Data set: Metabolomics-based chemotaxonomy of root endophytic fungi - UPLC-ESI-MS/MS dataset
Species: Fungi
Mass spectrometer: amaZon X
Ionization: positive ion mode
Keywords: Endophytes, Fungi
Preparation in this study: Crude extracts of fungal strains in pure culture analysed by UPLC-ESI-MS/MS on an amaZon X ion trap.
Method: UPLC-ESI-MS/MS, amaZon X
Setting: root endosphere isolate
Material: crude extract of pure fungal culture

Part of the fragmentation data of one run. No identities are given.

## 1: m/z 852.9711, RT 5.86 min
strong (>30%): 706.406 707.387
medium (5-30%): 398.345 399.291 708.390
weak (<5%): 380.268 560.304

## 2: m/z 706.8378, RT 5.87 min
strong (>30%): 398.313 560.340 561.357
medium (5-30%): 380.355 399.333 562.279

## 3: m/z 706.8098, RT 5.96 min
strong (>30%): 398.318 560.355 561.336
medium (5-30%): 380.282 399.332 562.354
weak (<5%): 366.214 386.334

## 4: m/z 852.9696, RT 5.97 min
strong (>30%): 706.403 707.405
medium (5-30%): 398.327 399.313 708.321
weak (<5%): 380.310 560.321 561.352

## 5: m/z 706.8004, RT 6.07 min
strong (>30%): 398.322 560.331 561.326
medium (5-30%): 380.320 399.326
weak (<5%): 366.337 381.410 400.295 562.227 562.417 563.361 678.366 688.262

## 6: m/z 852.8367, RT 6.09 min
strong (>30%): 706.429 707.400
medium (5-30%): 398.303 399.370 708.428
weak (<5%): 380.283 560.338 561.392 834.074 850.401

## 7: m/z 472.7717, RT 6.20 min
strong (>30%): 235.020 237.030 455.117
medium (5-30%): 163.091 193.044 199.082 219.054 236.001 238.058 307.079 319.100 392.132 393.068 403.024 435.145 436.199 437.236 453.195 454.656 456.047
weak (<5%): 251.021 453.805

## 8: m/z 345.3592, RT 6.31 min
strong (>30%): 153.062 199.032 230.989 241.089 309.057 327.100
medium (5-30%): 165.084 171.063 175.097 195.063 213.029 217.080 225.051 233.046 239.111 243.083 263.020 267.052 281.120 299.183 310.078 326.046

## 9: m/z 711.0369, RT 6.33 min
strong (>30%): 675.221
medium (5-30%): 345.170 367.097 389.084 639.785 662.890 664.002 672.947 674.160 676.237 691.115 692.165 693.121 694.153 706.376 709.378
weak (<5%): 346.169 387.172 443.164 665.161 666.046 705.418

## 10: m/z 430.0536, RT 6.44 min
strong (>30%): 410.194 411.143
medium (5-30%): 284.029 394.164 412.148 413.121
weak (<5%): 221.107 232.077 237.109 248.050 252.070 266.019 282.087 308.109 376.166 382.161 392.227 393.175 395.185 400.178

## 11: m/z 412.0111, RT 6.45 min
strong (>30%): 248.033 392.142 393.139
medium (5-30%): 190.097 204.034 216.031 217.044 230.024 237.030 248.995 259.052 283.153 288.094 350.225 353.067 362.200 364.149 375.131 382.102 394.077 395.099 410.247

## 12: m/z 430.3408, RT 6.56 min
strong (>30%): 284.055 412.189
medium (5-30%): 202.032 216.069 230.013 248.004 252.072 266.034 282.057 285.046 308.111 318.091 413.153
weak (<5%): 220.042 294.102 319.079 376.134 394.213 414.155
